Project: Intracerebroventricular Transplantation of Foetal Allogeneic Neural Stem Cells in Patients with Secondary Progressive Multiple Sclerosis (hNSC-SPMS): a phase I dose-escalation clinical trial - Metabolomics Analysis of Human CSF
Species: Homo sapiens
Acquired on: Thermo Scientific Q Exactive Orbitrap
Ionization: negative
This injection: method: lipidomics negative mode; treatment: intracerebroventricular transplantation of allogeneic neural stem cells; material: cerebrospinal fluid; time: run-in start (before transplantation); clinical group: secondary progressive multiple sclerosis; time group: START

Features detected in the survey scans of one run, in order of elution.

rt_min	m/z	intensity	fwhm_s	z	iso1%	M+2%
3.47	341.2083	9.9e3	4	-	-	-
3.48	159.0141	3.3e4	29	-	-	-
3.48	148.0506	1.0e4	15	-	-	-
3.48	145.0860	1.0e4	5	-	-	-
3.48	192.1024	9.6e3	2	-	-	-
3.48	597.1005	8.5e3	6	-	-	-
3.48	202.1444	8.1e3	7	-	-	-
3.48	346.9970	7.4e3	4	-	-	-
3.49	174.0012	2.5e4	64	-	-	-
3.49	209.0929	1.4e4	60	-	-	-
3.49	171.0142	1.3e4	48	-	-	-
3.49	199.0458	1.1e4	20	-	-	-
3.49	286.2029	1.0e4	12	-	-	-
3.49	159.1018	1.0e4	8	-	-	-
3.49	171.0658	9.5e3	6	-	-	-
3.49	201.1128	7.6e3	4	-	-	-
3.49	203.9904	1.4e4	30	-	-	-
3.49	320.9549	1.3e4	23	-	-	-
3.49	647.1086	1.2e4	7	-	-	-
3.49	579.3579	9.1e3	6	-	-	-
3.49	243.1352	7.9e3	9	-	-	-
3.50	171.1131	3.1e4	80	-	-	-
3.50	214.1446	2.0e4	80	-	-	-
3.50	395.3896	1.7e4	7	-	-	-
3.50	139.0502	9.5e3	8	-	-	-
3.50	253.0754	8.8e3	6	-	-	-
3.51	593.3736	3.7e4	19	-	-	-
3.51	331.0192	1.5e4	22	-	-	-
3.51	425.2766	1.0e4	9	-	-	-
3.51	167.0193	9.7e3	5	-	-	-
3.52	261.1457	1.6e4	71	-	-	-
3.52	185.0926	1.5e4	64	-	-	-
3.52	655.5529	1.3e4	4	-	-	-
3.52	346.0122	8.1e3	5	-	-	-
3.52	243.0536	7.0e3	2	-	-	-
3.53	548.4249	1.3e4	12	-	-	-
3.53	222.6783	1.3e4	9	-	-	-
3.53	204.1236	1.0e4	6	-	-	-
3.53	596.1018	1.0e4	13	-	-	-
3.53	182.1179	1.0e4	7	-	-	-
3.54	243.8996	1.5e4	21	-	-	-
3.54	208.0975	9.6e3	4	-	-	-
3.54	245.1508	9.5e3	18	-	-	-
3.54	327.1930	9.0e3	5	-	-	-
3.54	197.1178	7.3e3	3	-	-	-
3.55	212.9476	1.6e4	26	-	-	-
3.55	535.4065	1.4e4	17	-	-	-
3.55	200.1287	1.3e4	69	-	-	-
3.55	126.0549	1.0e4	8	-	-	-
3.55	179.0559	9.0e3	7	-	-	-
3.55	346.9970	8.4e3	4	-	-	-
3.55	669.1211	7.3e3	3	-	-	-
3.55	323.2210	7.7e3	4	-	-	-
3.56	547.4225	3.0e4	32	-	-	-
3.56	185.0300	9.2e3	16	-	-	-
3.56	192.1024	8.4e3	3	-	-	-
3.56	139.0502	7.8e3	3	-	-	-
3.57	311.0997	1.0e4	3	-	-	-
3.57	438.8237	7.6e3	6	-	-	-
3.57	247.0138	1.0e4	21	-	-	-
3.57	255.1718	9.0e3	5	-	-	-
3.57	187.1334	8.0e3	4	-	-	-
3.58	683.5839	1.2e4	3	-	-	-
3.58	218.9989	1.1e4	16	-	-	-
3.58	191.9833	1.0e4	3	-	-	-
3.58	131.0702	1.0e4	56	-	-	-
3.58	205.9974	9.6e3	14	-	-	-
3.58	449.0984	9.2e3	9	-	-	-
3.58	233.1546	8.7e3	9	-	-	-
3.58	747.1368	8.6e3	3	-	-	-
3.58	275.0453	8.0e3	3	-	-	-
3.59	196.0975	1.3e4	70	-	-	-
3.59	449.0440	1.1e4	4	-	-	-
3.59	501.0878	9.5e3	10	-	-	-
3.59	214.1083	8.9e3	9	-	-	-
3.59	582.1054	8.7e3	4	-	-	-
3.59	224.9739	8.0e3	2	-	-	-
3.59	253.0755	7.8e3	4	-	-	-
3.59	251.1403	7.6e3	3	-	-	-
3.61	175.0969	8.1e3	2	-	-	-
3.62	177.0662	8.6e3	4	-	-	-
3.62	197.9297	7.5e3	4	-	-	-
3.63	618.4856	2.8e4	13	-	-	-
3.63	779.5724	1.1e4	11	-	-	-
3.63	177.9811	9.1e3	4	-	-	-
3.64	321.0506	9.8e3	9	-	-	-
3.64	142.0863	8.9e3	16	-	-	-
3.64	167.0193	8.6e3	3	-	-	-
3.65	605.4468	1.7e4	18	-	-	-
3.65	187.1082	1.1e4	26	-	-	-
3.66	655.5526	2.8e4	3	1	37	-
3.66	617.4829	5.6e4	14	-	-	-
3.66	154.9328	1.1e4	19	-	-	-
3.67	225.1857	8.5e3	6	-	-	-
3.67	391.3160	7.8e3	7	-	-	-
3.67	327.1929	7.1e3	5	-	-	-
3.68	179.0706	7.9e3	3	-	-	-
3.68	782.5470	1.4e4	14	-	-	-
3.68	779.5178	1.3e4	12	-	-	-
3.68	215.0925	1.1e4	30	-	-	-
3.68	199.0973	8.6e3	4	-	-	-
3.69	737.5174	1.2e4	11	-	-	-
3.69	196.1086	8.3e3	8	-	-	-
3.69	286.2028	8.2e3	3	-	-	-
3.70	674.5677	1.1e4	9	-	-	-
3.70	223.1085	1.1e4	39	-	-	-
3.70	243.1351	9.5e3	3	-	-	-
3.70	192.1024	8.3e3	4	-	-	-
3.70	239.2016	7.6e3	6	-	-	-
3.70	147.0554	6.6e3	3	-	-	-
3.71	701.5419	6.6e4	14	1	54	23
3.71	673.5636	1.5e4	18	-	-	-
3.71	527.2560	1.3e4	18	-	-	-
3.71	783.5488	1.1e4	10	-	-	-
3.71	231.0904	1.0e4	2	-	-	-
3.71	748.5478	9.4e3	13	-	-	-
3.71	223.1198	8.3e3	7	-	-	-
3.71	418.1961	8.2e3	4	-	-	-
3.71	177.9811	7.9e3	4	-	-	-
3.71	756.5300	8.7e3	6	-	-	-
3.72	683.5839	2.2e4	4	1	55	-
3.72	240.1607	9.5e3	7	-	-	-
3.73	204.1236	7.8e3	8	-	-	-
3.73	473.2187	7.2e3	4	-	-	-
3.73	240.1239	8.3e3	6	-	-	-
3.74	687.5794	1.2e5	17	1	62	-
3.74	642.5759	9.1e4	15	1	30	-
3.74	705.5721	3.6e4	14	-	-	-
3.74	763.5631	1.9e4	15	-	-	-
3.74	755.5282	1.8e4	12	-	-	-
3.74	187.1333	1.0e4	11	-	-	-
3.74	214.1083	9.2e3	7	-	-	-
3.74	182.0928	8.8e3	5	-	-	-
3.74	175.0968	7.7e3	9	-	-	-
3.74	431.0332	7.6e3	5	-	-	-
3.74	567.0067	7.5e3	5	-	-	-
3.74	438.8243	6.3e3	3	-	-	-
3.75	231.1431	1.1e4	37	-	-	-
3.75	142.0499	9.3e3	10	-	-	-
3.75	188.0823	8.8e3	8	-	-	-
3.75	330.2917	8.5e3	3	-	-	-
3.75	690.5811	8.1e3	8	-	-	-
3.76	723.5645	1.1e4	7	-	-	-
3.76	200.1733	9.1e3	14	-	-	-
3.76	679.5482	6.0e4	14	1	49	15
3.76	551.0331	1.1e4	3	-	-	-
3.76	764.5351	9.2e3	9	-	-	-
3.76	403.0003	8.6e3	8	-	-	-
3.76	479.2556	7.4e3	7	-	-	-
3.76	161.9127	6.6e3	6	-	-	-
3.77	761.5614	7.2e4	16	-	-	-
3.77	678.5533	6.6e4	15	-	-	-
3.77	704.5691	6.6e4	17	-	-	-
3.77	747.5463	1.6e4	19	-	-	-
3.77	846.6394	1.3e4	9	-	-	-
3.77	145.0859	1.2e4	42	-	-	-
3.77	143.0815	8.7e3	10	-	-	-
3.78	706.5722	1.2e4	12	-	-	-
3.78	202.1443	7.1e3	3	-	-	-
3.79	236.9852	7.9e3	12	-	-	-
3.80	762.5638	4.8e4	13	-	-	-
3.80	689.5809	2.8e4	15	-	-	-
3.80	135.0552	8.5e3	6	-	-	-
3.80	391.3063	7.8e3	3	-	-	-
3.80	512.2373	7.8e3	4	-	-	-
3.80	199.0971	7.2e3	4	-	-	-
3.80	269.0133	1.0e4	3	-	-	-
3.80	243.1795	7.8e3	4	-	-	-
3.80	198.1243	6.7e3	5	-	-	-
3.81	691.5661	1.1e4	13	-	-	-
3.81	234.1248	9.0e3	6	-	-	-
3.82	717.6147	2.1e4	15	-	-	-
3.82	300.0442	1.1e4	17	-	-	-
3.82	188.0922	8.8e3	2	-	-	-
3.82	655.5892	7.3e3	3	-	-	-
3.83	848.6676	1.3e4	22	-	-	-
3.83	905.6587	1.2e4	17	-	-	-
3.83	479.2555	9.5e3	14	-	-	-
3.83	175.0869	8.4e3	7	-	-	-
3.84	715.6108	1.0e5	17	1	58	-
3.84	845.6371	1.5e4	13	-	-	-
3.84	171.0767	1.2e4	71	-	-	-
3.84	501.0883	1.2e4	23	-	-	-
3.84	219.1136	6.9e3	3	-	-	-
3.85	822.6505	1.4e4	15	-	-	-
3.85	279.0396	9.3e3	25	-	-	-
3.86	159.1017	1.1e4	27	-	-	-
3.86	906.6611	8.9e3	10	-	-	-
3.86	365.2188	6.7e3	3	-	-	-
3.87	788.6739	1.4e4	20	-	-	-
3.87	282.2522	8.9e3	3	-	-	-
3.87	371.1568	8.7e3	7	-	-	-
3.87	205.0978	7.7e3	3	-	-	-
3.87	478.2170	1.0e4	25	-	-	-
3.87	502.2088	9.4e3	6	-	-	-
3.87	497.1675	8.9e3	6	-	-	-
3.87	222.6786	8.4e3	7	-	-	-
3.87	385.1729	7.3e3	5	-	-	-
3.88	823.6475	1.2e4	17	-	-	-
3.88	849.6692	1.1e4	11	-	-	-
3.88	221.0489	9.7e3	11	-	-	-
3.88	279.1718	8.6e3	5	-	-	-
3.88	340.2036	7.7e3	7	-	-	-
3.88	1097.9555	7.5e3	3	-	-	-
3.89	773.6346	2.5e4	19	-	-	-
3.89	860.7106	1.4e4	19	-	-	-
3.89	171.0656	9.0e3	14	-	-	-
3.89	243.1796	8.6e3	4	-	-	-
3.89	143.0815	7.8e3	5	-	-	-
3.90	391.3060	1.1e4	3	-	-	-
3.90	189.1126	8.8e3	6	-	-	-
3.90	548.4251	8.3e3	7	-	-	-
3.90	240.1607	7.7e3	13	-	-	-
3.90	786.6738	8.1e4	18	1	43	-
3.90	233.1545	9.6e3	16	-	-	-
3.90	596.1221	9.3e3	5	-	-	-
3.90	1016.8547	8.5e3	6	-	-	-
3.90	214.1891	8.0e3	8	-	-	-
3.90	250.1450	7.7e3	5	-	-	-
3.90	192.0773	7.3e3	4	-	-	-
3.90	184.1336	7.2e3	7	-	-	-
3.90	475.3834	7.2e3	3	-	-	-
3.90	243.1351	7.2e3	5	-	-	-
3.91	144.0656	2.7e4	86	-	-	-
3.91	226.1083	9.4e3	8	-	-	-
3.91	418.1956	8.6e3	3	-	-	-
3.91	201.1128	7.8e3	15	-	-	-
3.92	761.3911	1.8e4	21	-	-	-
3.92	567.0067	9.3e3	5	-	-	-
3.92	187.1333	7.8e3	3	-	-	-
3.92	824.6482	7.1e3	5	-	-	-
3.93	240.0638	3.0e4	3	-	-	-
3.93	821.6479	2.2e4	15	-	-	-
3.93	414.1588	1.1e4	10	-	-	-
3.93	160.0970	9.0e3	17	-	-	-
3.93	218.9988	7.1e3	9	-	-	-
3.93	135.0552	1.0e4	8	-	-	-
3.93	237.1244	1.0e4	31	-	-	-
3.93	265.9474	9.1e3	7	-	-	-
3.93	247.0137	8.9e3	5	-	-	-
3.93	259.1218	8.6e3	5	-	-	-
3.93	219.1136	8.5e3	6	-	-	-
3.93	196.8422	7.2e3	4	-	-	-
3.93	775.6366	7.1e3	4	-	-	-
3.94	173.0924	2.2e4	73	-	-	-
3.94	266.1515	1.3e4	83	-	-	-
3.94	535.4115	1.2e4	6	-	-	-
3.94	187.1082	9.0e3	12	-	-	-
3.94	473.2187	8.9e3	9	-	-	-
3.95	596.1019	9.3e3	12	-	-	-
3.95	245.1062	7.8e3	2	-	-	-
3.96	182.1179	9.0e3	17	-	-	-
3.96	327.1927	7.2e3	4	-	-	-
3.96	155.0704	6.8e3	12	-	-	-
3.96	859.7079	2.2e4	23	-	-	-
3.96	956.8629	8.5e3	10	-	-	-
3.97	774.6371	1.7e4	15	-	-	-
3.97	519.1038	9.2e3	10	-	-	-
3.97	182.0928	8.2e3	10	-	-	-
3.97	702.3369	7.7e3	6	-	-	-
3.98	159.0766	1.7e4	63	-	-	-
3.98	202.0981	8.6e3	5	-	-	-
3.98	289.0326	7.0e3	3	-	-	-
3.98	197.9297	6.8e3	6	-	-	-
3.99	259.1218	7.9e3	3	-	-	-
3.99	171.1212	6.7e3	2	-	-	-
3.99	223.1200	9.0e3	3	-	-	-
3.99	125.0708	8.6e3	6	-	-	-
3.99	265.1559	7.6e3	6	-	-	-
3.99	203.9904	7.4e3	4	-	-	-
3.99	201.1240	6.9e3	3	-	-	-
3.99	213.1130	6.4e3	3	-	-	-
4.00	262.1563	9.8e3	18	-	-	-
4.00	485.0038	9.6e3	8	-	-	-
4.00	229.1192	6.8e3	6	-	-	-
4.01	199.0457	1.0e4	18	-	-	-
4.01	991.8356	8.6e3	4	-	-	-
4.01	455.2027	8.4e3	15	-	-	-
4.01	1098.9579	8.2e3	4	-	-	-
4.01	403.0004	1.3e4	15	-	-	-
4.01	418.1961	1.0e4	6	-	-	-
4.01	360.9771	1.0e4	3	-	-	-
4.01	152.0819	9.9e3	17	-	-	-
4.01	340.2035	9.5e3	4	-	-	-
4.01	226.1082	9.0e3	11	-	-	-
4.01	143.0815	8.1e3	4	-	-	-
4.02	214.1891	7.6e3	7	-	-	-
4.02	179.0706	6.7e3	3	-	-	-
4.03	207.0106	1.8e4	60	-	-	-
4.03	209.0851	1.2e4	34	-	-	-
4.03	524.1122	9.8e3	16	-	-	-
4.03	301.0239	9.5e3	9	-	-	-
4.03	234.1248	9.4e3	21	-	-	-
4.03	361.0127	8.8e3	3	-	-	-
4.03	227.9730	8.6e3	6	-	-	-
4.03	220.1091	8.4e3	5	-	-	-
4.03	205.9973	6.7e3	4	-	-	-
4.04	689.5810	8.8e3	10	-	-	-
4.04	318.9934	8.4e3	6	-	-	-
4.04	139.0502	8.1e3	4	-	-	-
4.04	243.1795	7.9e3	4	-	-	-
4.04	128.0341	7.7e3	5	-	-	-
4.04	192.0773	7.3e3	5	-	-	-
4.04	367.3585	6.8e3	5	-	-	-
4.04	1017.8569	8.0e3	3	-	-	-
4.05	195.0770	9.5e3	17	-	-	-
4.05	188.0823	7.9e3	3	-	-	-
4.05	279.1717	6.6e3	2	-	-	-
4.06	371.1571	9.7e3	3	-	-	-
4.06	365.2189	9.3e3	8	-	-	-
4.06	208.0975	7.6e3	6	-	-	-
4.06	156.9801	6.5e3	2	-	-	-
4.06	357.0143	9.3e3	16	-	-	-
4.06	596.1221	8.6e3	11	-	-	-
4.06	497.1675	7.9e3	3	-	-	-
4.07	142.0863	7.7e3	11	-	-	-
4.08	702.5432	8.8e3	6	-	-	-
4.08	272.1507	8.4e3	13	-	-	-
4.08	232.9752	7.5e3	6	-	-	-
4.08	235.1451	7.1e3	4	-	-	-
4.09	479.2557	9.8e3	7	-	-	-
4.09	261.0295	8.9e3	8	-	-	-
4.09	243.1795	7.5e3	5	-	-	-
4.10	203.9903	8.3e3	3	-	-	-
4.10	196.1087	7.3e3	6	-	-	-
4.10	387.0977	9.9e3	16	-	-	-
4.10	171.0656	9.8e3	9	-	-	-
4.10	265.9474	9.2e3	10	-	-	-
4.10	1098.9576	8.3e3	9	-	-	-
4.10	182.1179	8.3e3	7	-	-	-
4.10	391.1920	8.0e3	2	-	-	-
4.10	286.2028	7.8e3	7	-	-	-
4.10	162.0188	7.7e3	3	-	-	-
4.10	216.8802	6.6e3	4	-	-	-
4.12	259.1219	9.1e3	7	-	-	-
4.12	365.2189	8.1e3	3	-	-	-
4.12	231.0904	1.0e4	16	-	-	-
4.12	164.0708	9.8e3	31	-	-	-
4.12	294.1827	8.2e3	3	-	-	-
4.13	175.0869	8.2e3	11	-	-	-
4.13	184.1337	7.8e3	3	-	-	-
4.13	1073.8464	7.5e3	11	-	-	-
4.13	194.1181	7.0e3	5	-	-	-
4.14	202.0981	8.7e3	5	-	-	-
4.14	503.2028	7.8e3	2	-	-	-
4.14	596.1022	7.5e3	5	-	-	-
4.14	232.9648	2.5e4	62	-	-	-
4.14	448.0647	9.3e3	11	-	-	-
4.14	243.1351	8.0e3	8	-	-	-
4.14	128.0341	7.2e3	5	-	-	-
4.14	232.9752	7.2e3	4	-	-	-
4.15	229.1442	1.2e4	42	-	-	-
4.15	215.0925	9.4e3	12	-	-	-
4.15	300.0442	9.3e3	8	-	-	-
4.15	188.0824	8.3e3	5	-	-	-
4.15	174.9540	8.1e3	4	-	-	-
4.15	139.0502	7.8e3	2	-	-	-
4.16	199.0972	8.4e3	15	-	-	-
4.17	217.1190	1.6e4	50	-	-	-
4.17	195.9690	1.2e4	47	-	-	-
4.17	142.0499	8.3e3	8	-	-	-
4.17	198.1243	8.1e3	7	-	-	-
4.17	182.0928	7.7e3	10	-	-	-
4.17	265.1560	7.5e3	3	-	-	-
4.17	231.1347	2.6e4	62	-	-	-
4.17	206.0932	1.2e4	14	-	-	-
4.17	214.1083	9.2e3	11	-	-	-
4.17	220.0137	8.3e3	5	-	-	-
4.17	228.1109	6.6e3	5	-	-	-
4.18	187.1082	9.7e3	12	-	-	-
4.18	275.0454	9.7e3	10	-	-	-
4.18	236.9851	7.5e3	8	-	-	-
4.19	292.0257	1.6e4	39	-	-	-
4.19	223.3762	1.4e4	10	-	-	-
4.19	194.0929	9.7e3	26	-	-	-
4.19	391.1919	7.5e3	3	-	-	-
4.20	189.9790	3.2e4	74	-	-	-
4.20	202.1080	1.2e4	72	-	-	-
4.20	270.1464	1.0e4	14	-	-	-
4.20	191.0820	1.0e4	28	-	-	-
4.20	773.6347	9.5e3	3	-	-	-
4.20	205.1593	8.9e3	9	-	-	-
4.20	219.1136	8.4e3	11	-	-	-
4.20	146.0812	1.0e4	7	-	-	-
4.20	475.3830	9.2e3	14	-	-	-
4.20	235.1451	8.7e3	5	-	-	-
4.21	373.0631	1.1e4	4	-	-	-
4.21	143.0815	1.0e4	10	-	-	-
4.21	357.0146	7.2e3	4	-	-	-
4.22	956.8624	1.1e4	17	-	-	-
4.22	253.1558	9.1e3	19	-	-	-
4.22	184.1337	8.0e3	2	-	-	-
4.23	222.6781	1.1e4	7	-	-	-
4.23	292.0617	1.8e4	48	-	-	-
4.24	240.0638	3.7e4	19	-	-	-
4.24	343.1918	1.9e4	56	-	-	-
4.24	171.0656	7.0e3	4	-	-	-
4.25	221.0668	1.2e4	81	-	-	-
4.25	582.3782	1.0e4	19	-	-	-
4.25	773.6344	9.9e3	3	-	-	-
